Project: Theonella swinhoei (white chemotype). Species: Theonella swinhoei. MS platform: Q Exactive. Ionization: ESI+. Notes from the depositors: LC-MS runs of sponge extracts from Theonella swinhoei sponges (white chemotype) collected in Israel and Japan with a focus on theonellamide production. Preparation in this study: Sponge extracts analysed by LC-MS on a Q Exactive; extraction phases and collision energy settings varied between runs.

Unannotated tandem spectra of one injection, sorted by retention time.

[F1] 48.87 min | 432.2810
VERY STRONG [over 50%] at m/z 98.9846.
STRONG [15 to 50%] at m/z 149.0231.
MEDIUM [4 to 15%] at m/z 91.0581 / 89.0603 / 75.0003 / 73.0476 / 71.0864.
WEAK [up to 4%] at m/z 285.0086 / 140.9143 / 90.0914.

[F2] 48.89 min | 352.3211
VERY STRONG [over 50%] at m/z 109.1016 / 97.1017 / 95.0861 / 83.0862 / 81.0705 / 71.0863 / 69.0706 / 67.0550 / 57.0707.
STRONG [15 to 50%] at m/z 123.1171.

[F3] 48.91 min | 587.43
VERY STRONG [over 50%] at m/z 551.5034 / 313.2733.
STRONG [15 to 50%] at m/z 585.2868 / 552.5071 / 413.2658 / 314.2767 / 175.1330.
MEDIUM [4 to 15%] at m/z 340.3572 / 239.2367 / 233.1744.

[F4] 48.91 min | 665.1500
VERY STRONG [over 50%] at m/z 495.2650 / 359.0280 / 278.2838 / 227.2002 / 175.1328.
STRONG [15 to 50%] at m/z 496.2676 / 439.2021 / 311.2942 / 157.1222 / 149.0234.

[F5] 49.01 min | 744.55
VERY STRONG [over 50%] at m/z 413.2659.
STRONG [15 to 50%] at m/z 414.2692 / 359.0280 / 356.0702 / 355.0696 / 353.1267 / 301.1418 / 299.0613 / 285.0093 / 233.1744.

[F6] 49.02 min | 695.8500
VERY STRONG [over 50%] at m/z 413.2658 / 149.0233.
STRONG [15 to 50%] at m/z 414.2692 / 311.2940 / 301.1407 / 255.2316 / 233.1743 / 227.2004 / 175.1329 / 157.0859.

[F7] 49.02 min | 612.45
VERY STRONG [over 50%] at m/z 499.2393 / 355.0697 / 313.2039 / 299.0614 / 285.0093 / 283.2624 / 175.1329.
STRONG [15 to 50%] at m/z 233.1745 / 227.2004 / 149.0233.

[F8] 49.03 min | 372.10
VERY STRONG [over 50%] at m/z 285.0093 / 129.0547 / 111.0444.
STRONG [15 to 50%] at m/z 355.0696 / 287.0069 / 286.0096 / 147.0651.
MEDIUM [4 to 15%] at m/z 268.9771 / 268.2629 / 130.0581.

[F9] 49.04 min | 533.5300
VERY STRONG [over 50%] at m/z 353.1268 / 335.1161.
STRONG [15 to 50%] at m/z 413.2661 / 253.1408 / 241.0017 / 237.2212 / 222.9913 / 219.2106 / 175.1331 / 149.1325.

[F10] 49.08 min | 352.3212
VERY STRONG [over 50%] at m/z 109.1015 / 95.0861 / 83.0861 / 81.0705 / 71.0863 / 69.0706 / 57.0707.
STRONG [15 to 50%] at m/z 123.1171 / 97.1016 / 67.0550.

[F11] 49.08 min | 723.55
VERY STRONG [over 50%] at m/z 413.2658.
STRONG [15 to 50%] at m/z 723.5463 / 552.5068 / 551.5030 / 549.4875 / 414.2693 / 301.1408 / 233.1745.
MEDIUM [4 to 15%] at m/z 679.4592 / 227.2004.

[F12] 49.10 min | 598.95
VERY STRONG [over 50%] at m/z 233.1745 / 175.1329.
STRONG [15 to 50%] at m/z 563.3765 / 505.3350 / 447.2939 / 413.2651 / 389.2510 / 313.2736 / 313.2032 / 309.2782.

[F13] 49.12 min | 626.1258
VERY STRONG [over 50%] at m/z 149.0233.
STRONG [15 to 50%] at m/z 499.2391 / 227.2005 / 175.1329.
MEDIUM [4 to 15%] at m/z 621.4189 / 563.3760 / 447.2922 / 233.1745 / 167.0338 / 157.1222.

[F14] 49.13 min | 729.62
VERY STRONG [over 50%] at m/z 340.3569.
STRONG [15 to 50%] at m/z 341.3600.
MEDIUM [4 to 15%] at m/z 413.2658 / 393.2973 / 353.1258 / 233.1752.
WEAK [up to 4%] at m/z 414.2696 / 394.3006 / 335.1158 / 309.2785.

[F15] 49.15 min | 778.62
VERY STRONG [over 50%] at m/z 259.1899 / 241.1797 / 227.2004.
STRONG [15 to 50%] at m/z 441.2948 / 413.2650 / 359.0286 / 355.0699 / 299.0609 / 285.0092 / 255.2317.

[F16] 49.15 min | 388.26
VERY STRONG [over 50%] at m/z 129.0547 / 111.0444.
STRONG [15 to 50%] at m/z 355.0696 / 285.0094 / 147.0651.
MEDIUM [4 to 15%] at m/z 357.0674 / 356.0703 / 286.0097 / 133.0859 / 130.0580.

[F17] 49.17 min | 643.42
VERY STRONG [over 50%] at m/z 413.2659 / 253.1408.
STRONG [15 to 50%] at m/z 414.2693 / 301.1405.
MEDIUM [4 to 15%] at m/z 641.4366 / 621.4158 / 283.2626 / 278.2841 / 254.1443 / 233.1746.

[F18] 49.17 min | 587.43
VERY STRONG [over 50%] at m/z 551.5034 / 313.2733.
STRONG [15 to 50%] at m/z 585.2878 / 552.5074 / 413.2659 / 314.2767 / 175.1330.
MEDIUM [4 to 15%] at m/z 563.3769 / 239.2369 / 233.1745.

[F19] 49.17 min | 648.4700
VERY STRONG [over 50%] at m/z 648.4616.
STRONG [15 to 50%] at m/z 442.2947 / 441.2913 / 347.1767 / 312.3256.
MEDIUM [4 to 15%] at m/z 591.3954 / 385.2296 / 340.3563 / 291.1148 / 227.2003.

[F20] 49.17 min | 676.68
VERY STRONG [over 50%] at m/z 340.3569 / 338.3414 / 283.2627 / 278.2840.
STRONG [15 to 50%] at m/z 321.3147 / 303.3042 / 290.2837 / 255.2316 / 227.2004 / 199.1693.

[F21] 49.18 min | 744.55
VERY STRONG [over 50%] at m/z 413.2658.
STRONG [15 to 50%] at m/z 414.2691 / 359.0278 / 356.0702 / 355.0696 / 301.1414 / 299.0612 / 285.0092 / 233.1743.
MEDIUM [4 to 15%] at m/z 353.1266.

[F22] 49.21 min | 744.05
VERY STRONG [over 50%] at m/z 413.2658.
STRONG [15 to 50%] at m/z 414.2690 / 359.0280 / 356.0699 / 355.0696 / 301.1414 / 299.0613 / 285.0092 / 233.1744.
MEDIUM [4 to 15%] at m/z 353.1265.

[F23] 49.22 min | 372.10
VERY STRONG [over 50%] at m/z 285.0093 / 129.0547 / 111.0444.
STRONG [15 to 50%] at m/z 355.0694 / 287.0067 / 286.0096 / 147.0651.
MEDIUM [4 to 15%] at m/z 268.9774 / 268.2631 / 130.0581.

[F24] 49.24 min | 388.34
VERY STRONG [over 50%] at m/z 129.0547 / 111.0444.
STRONG [15 to 50%] at m/z 355.0696 / 285.0093 / 147.0651 / 133.0860.
MEDIUM [4 to 15%] at m/z 357.0677 / 356.0698 / 286.0097 / 130.0580.

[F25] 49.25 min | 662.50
VERY STRONG [over 50%] at m/z 495.2657 / 278.2840.
STRONG [15 to 50%] at m/z 551.3284 / 496.2686 / 439.2032 / 279.2873 / 270.3152 / 233.1745 / 227.2004.
MEDIUM [4 to 15%] at m/z 292.2995.

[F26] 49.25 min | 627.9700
VERY STRONG [over 50%] at m/z 499.2396.
STRONG [15 to 50%] at m/z 555.3025 / 500.2427 / 233.1746 / 227.2005 / 175.1330.
MEDIUM [4 to 15%] at m/z 621.4187 / 443.1765 / 413.2661 / 355.0697.

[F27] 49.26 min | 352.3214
VERY STRONG [over 50%] at m/z 109.1015 / 95.0861 / 83.0861 / 81.0705 / 71.0863 / 69.0706 / 57.0708.
STRONG [15 to 50%] at m/z 311.1891 / 97.1017 / 67.0550.

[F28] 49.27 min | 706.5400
VERY STRONG [over 50%] at m/z 227.2005.
STRONG [15 to 50%] at m/z 695.4313 / 679.4631 / 637.3906 / 579.3513 / 413.2651 / 316.3201 / 283.2621 / 233.1748.
MEDIUM [4 to 15%] at m/z 521.3076.

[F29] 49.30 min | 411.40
VERY STRONG [over 50%] at m/z 301.1407.
STRONG [15 to 50%] at m/z 189.0158 / 171.0052 / 150.0267 / 149.0233.
WEAK [up to 4%] at m/z 411.3981 / 409.1816 / 149.1325 / 137.1326 / 123.1171.

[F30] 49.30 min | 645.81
VERY STRONG [over 50%] at m/z 441.2912 / 413.2659 / 253.1406.
STRONG [15 to 50%] at m/z 591.3965 / 414.2686 / 347.1767 / 278.2841 / 254.1441 / 233.1742 / 227.2000.

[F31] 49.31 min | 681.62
VERY STRONG [over 50%] at m/z 278.2840.
STRONG [15 to 50%] at m/z 681.6137 / 664.6058 / 663.6029 / 576.5352 / 551.3285 / 495.2654 / 457.2642 / 279.2872.
MEDIUM [4 to 15%] at m/z 577.5380.

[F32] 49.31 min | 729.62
VERY STRONG [over 50%] at m/z 393.2977 / 340.3570.
STRONG [15 to 50%] at m/z 413.2650 / 233.1751.
MEDIUM [4 to 15%] at m/z 394.3007 / 353.1277 / 341.3601 / 341.2670 / 335.1158 / 307.2628.

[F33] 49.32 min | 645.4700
VERY STRONG [over 50%] at m/z 441.2913 / 413.2660 / 253.1409.
STRONG [15 to 50%] at m/z 591.3959 / 414.2693 / 347.1766 / 301.1411 / 254.1444 / 233.1748.
MEDIUM [4 to 15%] at m/z 278.2841.

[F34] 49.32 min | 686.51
VERY STRONG [over 50%] at m/z 605.5308 / 604.5272 / 511.2187 / 233.1745.
STRONG [15 to 50%] at m/z 679.4600 / 621.4175 / 413.2646 / 411.1415 / 359.0278 / 353.1266.

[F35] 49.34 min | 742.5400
VERY STRONG [over 50%] at m/z 413.2658 / 184.0733 / 175.1329.
STRONG [15 to 50%] at m/z 551.5029 / 414.2690 / 359.0279 / 355.0694 / 299.0613 / 285.0093 / 233.1745.

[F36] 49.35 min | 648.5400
VERY STRONG [over 50%] at m/z 255.2315 / 227.2003.
STRONG [15 to 50%] at m/z 441.2912 / 256.2351 / 228.2037.
MEDIUM [4 to 15%] at m/z 591.3951 / 442.2943 / 385.2291 / 347.1766 / 312.3254.

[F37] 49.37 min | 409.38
VERY STRONG [over 50%] at m/z 149.0233.
MEDIUM [4 to 15%] at m/z 167.0338 / 150.0266.
WEAK [up to 4%] at m/z 149.1323 / 137.1325 / 135.1169 / 123.1170.

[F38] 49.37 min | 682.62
VERY STRONG [over 50%] at m/z 663.6026 / 278.2839.
STRONG [15 to 50%] at m/z 664.6057 / 604.5273 / 577.5381 / 576.5350 / 495.2659 / 457.2643 / 413.2658 / 279.2873.

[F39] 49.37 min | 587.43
VERY STRONG [over 50%] at m/z 551.5034 / 413.2660 / 313.2733.
STRONG [15 to 50%] at m/z 585.2872 / 563.3768 / 552.5073 / 447.2925 / 314.2766 / 233.1746 / 175.1330.

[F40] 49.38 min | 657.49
VERY STRONG [over 50%] at m/z 655.5019 / 621.4182 / 563.3760 / 413.2652 / 266.1722 / 233.1746.
STRONG [15 to 50%] at m/z 505.3334 / 447.2934 / 389.2511 / 227.2002.

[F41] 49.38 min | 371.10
VERY STRONG [over 50%] at m/z 285.0092 / 129.0547 / 111.0444.
STRONG [15 to 50%] at m/z 355.0696 / 287.0070 / 286.0095 / 147.0651.
MEDIUM [4 to 15%] at m/z 356.0696 / 268.9780 / 268.2632.

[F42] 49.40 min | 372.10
VERY STRONG [over 50%] at m/z 285.0093 / 129.0547 / 111.0444.
STRONG [15 to 50%] at m/z 355.0694 / 287.0067 / 286.0096 / 147.0650.
MEDIUM [4 to 15%] at m/z 299.0611 / 268.9776 / 268.2632.

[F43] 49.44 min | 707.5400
VERY STRONG [over 50%] at m/z 227.2003.
STRONG [15 to 50%] at m/z 691.5944 / 537.4819 / 413.2655 / 319.2223 / 233.1742.
MEDIUM [4 to 15%] at m/z 695.4308 / 318.2395 / 292.2987 / 255.2319.

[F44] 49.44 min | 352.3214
VERY STRONG [over 50%] at m/z 109.1015 / 95.0860 / 83.0861 / 81.0705 / 71.0863 / 69.0706 / 57.0707.
STRONG [15 to 50%] at m/z 123.1170 / 97.1016 / 67.0550.

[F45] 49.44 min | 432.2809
VERY STRONG [over 50%] at m/z 98.9847.
STRONG [15 to 50%] at m/z 149.0234.
MEDIUM [4 to 15%] at m/z 92.0444 / 75.0002 / 73.0475 / 71.0864 / 57.0708.
WEAK [up to 4%] at m/z 314.3863 / 265.2079 / 85.1018.

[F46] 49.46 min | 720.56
VERY STRONG [over 50%] at m/z 413.2661 / 309.2785 / 199.1693.
STRONG [15 to 50%] at m/z 679.4605 / 621.4167 / 549.4877 / 311.2931 / 255.2317 / 233.1746 / 227.2003.

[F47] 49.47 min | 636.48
VERY STRONG [over 50%] at m/z 233.1746 / 231.1589 / 189.1121 / 175.1329.
STRONG [15 to 50%] at m/z 413.2663 / 339.2867 / 339.2198 / 311.2926 / 283.2625 / 227.2004.

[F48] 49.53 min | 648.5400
VERY STRONG [over 50%] at m/z 255.2316 / 227.2004.
STRONG [15 to 50%] at m/z 256.2350 / 228.2038.
MEDIUM [4 to 15%] at m/z 442.2946 / 441.2916 / 347.1765.
WEAK [up to 4%] at m/z 591.3987 / 385.2303 / 312.3257.

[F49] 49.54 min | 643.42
VERY STRONG [over 50%] at m/z 413.2660 / 253.1409.
STRONG [15 to 50%] at m/z 414.2693 / 301.1410.
MEDIUM [4 to 15%] at m/z 641.4360 / 621.4182 / 283.2622 / 278.2846 / 254.1442 / 233.1747.

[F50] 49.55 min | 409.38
VERY STRONG [over 50%] at m/z 149.0233.
MEDIUM [4 to 15%] at m/z 167.0338 / 150.0266 / 149.1324 / 137.1325 / 123.1170.
WEAK [up to 4%] at m/z 339.2197 / 231.2104 / 135.1169 / 121.1014.

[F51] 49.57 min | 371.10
VERY STRONG [over 50%] at m/z 285.0093 / 129.0547 / 111.0444.
STRONG [15 to 50%] at m/z 355.0697 / 286.0097 / 147.0651.
MEDIUM [4 to 15%] at m/z 287.0067 / 268.9776 / 268.2631 / 130.0581.

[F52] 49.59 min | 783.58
VERY STRONG [over 50%] at m/z 393.2971.
STRONG [15 to 50%] at m/z 413.2657 / 394.3006.
MEDIUM [4 to 15%] at m/z 414.2689 / 301.1405.
WEAK [up to 4%] at m/z 395.3046 / 309.2788 / 302.1449 / 281.1721 / 233.1745.

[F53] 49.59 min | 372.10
VERY STRONG [over 50%] at m/z 285.0092 / 129.0547 / 111.0444.
STRONG [15 to 50%] at m/z 355.0693 / 287.0067 / 286.0094 / 147.0650.
MEDIUM [4 to 15%] at m/z 299.0614 / 268.9774 / 268.2630.

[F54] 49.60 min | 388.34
VERY STRONG [over 50%] at m/z 355.0695 / 285.0093 / 129.0547 / 111.0444.
STRONG [15 to 50%] at m/z 357.0677 / 356.0700 / 299.0613 / 286.0098 / 223.0634 / 147.0651.

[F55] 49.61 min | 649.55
VERY STRONG [over 50%] at m/z 255.2316 / 227.2004.
STRONG [15 to 50%] at m/z 647.4586 / 256.2349 / 228.2038.
MEDIUM [4 to 15%] at m/z 442.2943 / 441.2913 / 347.1763 / 312.3253.
WEAK [up to 4%] at m/z 233.1745.

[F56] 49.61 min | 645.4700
VERY STRONG [over 50%] at m/z 413.2658 / 253.1408.
STRONG [15 to 50%] at m/z 591.3965 / 441.2914 / 414.2690 / 347.1764 / 301.1408 / 254.1441.
MEDIUM [4 to 15%] at m/z 621.4193 / 233.1745.

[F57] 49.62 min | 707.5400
VERY STRONG [over 50%] at m/z 227.2004.
STRONG [15 to 50%] at m/z 691.5971 / 413.2663 / 233.1745.
MEDIUM [4 to 15%] at m/z 695.4355 / 679.4572 / 537.4840 / 319.2238 / 318.2402 / 228.2038.

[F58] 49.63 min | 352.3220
VERY STRONG [over 50%] at m/z 109.1015 / 95.0861 / 83.0861 / 81.0705 / 71.0863 / 69.0706 / 67.0550 / 57.0707.
STRONG [15 to 50%] at m/z 123.1171 / 97.1017.

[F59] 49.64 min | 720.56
VERY STRONG [over 50%] at m/z 413.2661.
STRONG [15 to 50%] at m/z 679.4566 / 621.4149 / 549.4881 / 505.3328 / 447.2935 / 309.2779 / 255.2313 / 233.1748 / 227.2005.

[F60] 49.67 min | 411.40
VERY STRONG [over 50%] at m/z 301.1407.
STRONG [15 to 50%] at m/z 189.0159 / 171.0053 / 149.0233.
MEDIUM [4 to 15%] at m/z 409.1823 / 150.0267 / 149.1324 / 135.1169.
WEAK [up to 4%] at m/z 137.1329 / 121.1017.

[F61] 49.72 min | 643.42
VERY STRONG [over 50%] at m/z 413.2659 / 253.1408.
STRONG [15 to 50%] at m/z 414.2691 / 301.1407 / 254.1442.
MEDIUM [4 to 15%] at m/z 641.4371 / 621.4173 / 447.2914 / 283.2623 / 233.1748.

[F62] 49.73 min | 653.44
VERY STRONG [over 50%] at m/z 581.2427 / 413.2659 / 263.0812 / 233.1744.
STRONG [15 to 50%] at m/z 621.4171 / 505.3320 / 447.2931 / 341.2354 / 283.2623 / 227.2003.

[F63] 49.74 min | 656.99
VERY STRONG [over 50%] at m/z 654.4989 / 413.2658 / 266.1724 / 233.1745.
STRONG [15 to 50%] at m/z 621.4189 / 563.3749 / 505.3345 / 447.2912 / 283.2630 / 227.2001.

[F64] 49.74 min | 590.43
VERY STRONG [over 50%] at m/z 413.2658 / 253.1408 / 175.1330.
STRONG [15 to 50%] at m/z 572.5407 / 563.3770 / 414.2686 / 353.1269 / 335.1165 / 283.2620 / 233.1743.

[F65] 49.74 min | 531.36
VERY STRONG [over 50%] at m/z 413.2655 / 251.0465.
STRONG [15 to 50%] at m/z 531.3629 / 414.2690 / 377.1875 / 301.1403 / 252.0500.
MEDIUM [4 to 15%] at m/z 405.2176 / 219.2109 / 175.1329.

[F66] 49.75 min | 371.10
VERY STRONG [over 50%] at m/z 285.0094 / 129.0547 / 111.0444.
STRONG [15 to 50%] at m/z 355.0696 / 286.0098 / 147.0651.
MEDIUM [4 to 15%] at m/z 299.0614 / 287.0068 / 268.9776 / 268.2633.

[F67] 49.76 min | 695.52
VERY STRONG [over 50%] at m/z 413.2658.
STRONG [15 to 50%] at m/z 414.2688 / 311.2941 / 301.1411 / 233.1745.
MEDIUM [4 to 15%] at m/z 679.4606 / 505.3329 / 447.2921 / 309.2787 / 278.2838.

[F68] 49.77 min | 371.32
VERY STRONG [over 50%] at m/z 285.0093 / 129.0547 / 111.0444.
STRONG [15 to 50%] at m/z 355.0697 / 286.0097 / 147.0651.
MEDIUM [4 to 15%] at m/z 287.0070 / 268.9776 / 268.2633 / 130.0581.

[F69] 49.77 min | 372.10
VERY STRONG [over 50%] at m/z 285.0093 / 129.0547 / 111.0444.
STRONG [15 to 50%] at m/z 287.0069 / 286.0096 / 147.0651.
MEDIUM [4 to 15%] at m/z 355.0694 / 268.9772 / 268.2632 / 130.0581.

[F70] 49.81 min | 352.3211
VERY STRONG [over 50%] at m/z 109.1015 / 95.0861 / 81.0705 / 71.0863 / 69.0706 / 57.0707.
STRONG [15 to 50%] at m/z 311.1888 / 97.1017 / 83.0861 / 67.0550.

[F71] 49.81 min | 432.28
VERY STRONG [over 50%] at m/z 311.2939 / 149.0234 / 133.0860.
STRONG [15 to 50%] at m/z 329.1789 / 328.1806 / 313.2043 / 312.2968 / 177.1121.
MEDIUM [4 to 15%] at m/z 285.1728 / 209.0831.

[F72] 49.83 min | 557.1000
VERY STRONG [over 50%] at m/z 555.5541 / 554.5508 / 413.2661 / 311.2938 / 285.2422 / 283.2625 / 270.9543 / 270.2787 / 175.1332.
STRONG [15 to 50%] at m/z 523.4723.

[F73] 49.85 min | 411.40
VERY STRONG [over 50%] at m/z 301.1407.
STRONG [15 to 50%] at m/z 189.0159 / 171.0053 / 149.0233.
MEDIUM [4 to 15%] at m/z 409.1826 / 150.0265.
WEAK [up to 4%] at m/z 311.1884 / 149.1326 / 123.1172.

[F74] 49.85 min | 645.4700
VERY STRONG [over 50%] at m/z 413.2660 / 253.1409.
STRONG [15 to 50%] at m/z 441.2913 / 414.2692 / 347.1769 / 301.1405 / 254.1440.
MEDIUM [4 to 15%] at m/z 621.4191 / 591.3954 / 233.1746.

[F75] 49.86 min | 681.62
VERY STRONG [over 50%] at m/z 495.2658 / 278.2840.
STRONG [15 to 50%] at m/z 681.6138 / 679.4545 / 664.6053 / 663.6031 / 576.5349 / 551.3283 / 413.2659 / 279.2874.

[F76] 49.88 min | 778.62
VERY STRONG [over 50%] at m/z 413.2653 / 259.1903 / 241.1789 / 227.2004.
STRONG [15 to 50%] at m/z 737.5081 / 355.0693 / 299.0615 / 285.0104 / 255.2313 / 233.1741.

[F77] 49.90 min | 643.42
VERY STRONG [over 50%] at m/z 413.2658 / 253.1408.
STRONG [15 to 50%] at m/z 414.2691 / 301.1407.
MEDIUM [4 to 15%] at m/z 641.4359 / 563.3768 / 505.3343 / 283.2624 / 254.1442 / 233.1745.

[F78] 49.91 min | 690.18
VERY STRONG [over 50%] at m/z 413.2656 / 301.1408 / 233.1744 / 227.2002.
STRONG [15 to 50%] at m/z 679.4603 / 621.4197 / 563.3738 / 447.2917 / 282.2791 / 255.2324.

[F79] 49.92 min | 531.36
VERY STRONG [over 50%] at m/z 251.0466.
STRONG [15 to 50%] at m/z 413.2660 / 377.1875 / 171.0836.
MEDIUM [4 to 15%] at m/z 531.3651 / 414.2691 / 405.2190 / 378.1906 / 252.0499 / 219.2107.

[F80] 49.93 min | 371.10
VERY STRONG [over 50%] at m/z 285.0093 / 129.0547 / 111.0444.
STRONG [15 to 50%] at m/z 355.0694 / 286.0096 / 147.0651.
MEDIUM [4 to 15%] at m/z 299.0612 / 287.0070 / 268.9778 / 268.2632.

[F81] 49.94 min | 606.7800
VERY STRONG [over 50%] at m/z 353.1268 / 175.1329 / 157.1224.
STRONG [15 to 50%] at m/z 505.3347 / 447.2939 / 335.1163 / 233.1745 / 217.1045 / 149.0233 / 133.0860.

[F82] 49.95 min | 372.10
VERY STRONG [over 50%] at m/z 285.0093 / 129.0547 / 111.0444.
STRONG [15 to 50%] at m/z 355.0693 / 287.0067 / 286.0096 / 147.0651.
MEDIUM [4 to 15%] at m/z 356.0701 / 268.9772 / 268.2630.

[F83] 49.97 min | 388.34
VERY STRONG [over 50%] at m/z 129.0547 / 111.0444.
STRONG [15 to 50%] at m/z 147.0651.
MEDIUM [4 to 15%] at m/z 356.0693 / 355.0695 / 285.0092 / 133.0859 / 130.0580.
WEAK [up to 4%] at m/z 286.0102 / 177.1120.

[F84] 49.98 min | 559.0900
VERY STRONG [over 50%] at m/z 413.2656 / 171.0991.
STRONG [15 to 50%] at m/z 353.1274 / 301.1398 / 233.1742 / 175.1329 / 157.1225.
MEDIUM [4 to 15%] at m/z 313.2726 / 285.2418 / 283.2632.

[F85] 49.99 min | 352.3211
VERY STRONG [over 50%] at m/z 109.1015 / 95.0861 / 83.0861 / 81.0705 / 71.0863 / 69.0706 / 57.0707.
STRONG [15 to 50%] at m/z 123.1170 / 97.1017 / 67.0550.

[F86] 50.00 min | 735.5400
VERY STRONG [over 50%] at m/z 227.2003.
STRONG [15 to 50%] at m/z 679.4611 / 621.4161 / 563.5043 / 563.3763 / 505.3348 / 447.2928 / 413.2666 / 255.2316 / 233.1743.

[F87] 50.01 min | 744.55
VERY STRONG [over 50%] at m/z 413.2657.
STRONG [15 to 50%] at m/z 551.4994 / 414.2688 / 359.0269 / 353.1258 / 307.2619 / 301.1413 / 299.0611 / 233.1745 / 227.1999.

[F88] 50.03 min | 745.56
VERY STRONG [over 50%] at m/z 413.2654 / 227.2003.
STRONG [15 to 50%] at m/z 551.5034 / 414.2690 / 359.0279 / 353.1263 / 335.1147 / 307.2627 / 301.1403 / 233.1748.

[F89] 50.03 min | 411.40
VERY STRONG [over 50%] at m/z 301.1407.
STRONG [15 to 50%] at m/z 189.0158 / 171.0051 / 149.0233.
MEDIUM [4 to 15%] at m/z 150.0267 / 149.1324.
WEAK [up to 4%] at m/z 409.1834 / 163.1483 / 135.1170 / 123.1170.

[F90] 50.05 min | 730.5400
VERY STRONG [over 50%] at m/z 728.9979 / 393.2972.
STRONG [15 to 50%] at m/z 728.4946 / 413.2661 / 394.3008 / 353.1265 / 340.3564 / 335.1169 / 309.2787 / 233.1745.

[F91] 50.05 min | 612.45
VERY STRONG [over 50%] at m/z 313.2040 / 283.2621 / 227.2003 / 175.1330 / 149.0233.
STRONG [15 to 50%] at m/z 355.0698 / 299.0612 / 285.0096 / 233.1744 / 157.1223.

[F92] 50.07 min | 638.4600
VERY STRONG [over 50%] at m/z 283.2628 / 233.1745 / 231.1588 / 189.1121.
STRONG [15 to 50%] at m/z 621.4158 / 563.3748 / 505.3338 / 447.2919 / 389.2498 / 311.2927.

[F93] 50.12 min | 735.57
VERY STRONG [over 50%] at m/z 255.2313 / 233.1745 / 227.2004.
STRONG [15 to 50%] at m/z 621.4207 / 563.5026 / 563.3768 / 551.5002 / 505.3382 / 413.2651 / 283.2620.

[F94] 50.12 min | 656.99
VERY STRONG [over 50%] at m/z 357.2422 / 309.2783 / 233.1744 / 199.1691.
STRONG [15 to 50%] at m/z 621.4183 / 563.3760 / 447.2921 / 413.2654 / 266.1727 / 227.2002.

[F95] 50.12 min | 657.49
VERY STRONG [over 50%] at m/z 357.2423 / 309.2784 / 233.1745 / 199.1691.
STRONG [15 to 50%] at m/z 621.4173 / 563.3766 / 505.3355 / 447.2931 / 413.2657 / 266.1724.

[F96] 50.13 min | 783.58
VERY STRONG [over 50%] at m/z 393.2969.
STRONG [15 to 50%] at m/z 413.2656 / 394.3002.
MEDIUM [4 to 15%] at m/z 414.2690 / 301.1405.
WEAK [up to 4%] at m/z 395.3040 / 281.1717.

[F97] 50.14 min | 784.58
VERY STRONG [over 50%] at m/z 393.2969.
STRONG [15 to 50%] at m/z 413.2656 / 394.3002.
MEDIUM [4 to 15%] at m/z 414.2690 / 395.3038 / 301.1405.
WEAK [up to 4%] at m/z 737.5010 / 415.2705 / 309.2790 / 281.1718.

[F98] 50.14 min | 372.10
VERY STRONG [over 50%] at m/z 285.0092 / 129.0547 / 111.0444.
STRONG [15 to 50%] at m/z 286.0095 / 147.0651.
MEDIUM [4 to 15%] at m/z 355.0694 / 287.0067 / 268.9774 / 268.2629 / 130.0580.

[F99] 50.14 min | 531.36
VERY STRONG [over 50%] at m/z 251.0464.
STRONG [15 to 50%] at m/z 413.2657 / 377.1873 / 171.0835.
MEDIUM [4 to 15%] at m/z 414.2692 / 405.2169 / 378.1906 / 301.1404 / 252.0497 / 189.0940.

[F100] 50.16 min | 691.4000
VERY STRONG [over 50%] at m/z 691.3967.
STRONG [15 to 50%] at m/z 413.2656 / 311.2941 / 227.2003.
MEDIUM [4 to 15%] at m/z 414.2694 / 301.1408 / 290.2838 / 278.2839 / 255.2319 / 233.1745.
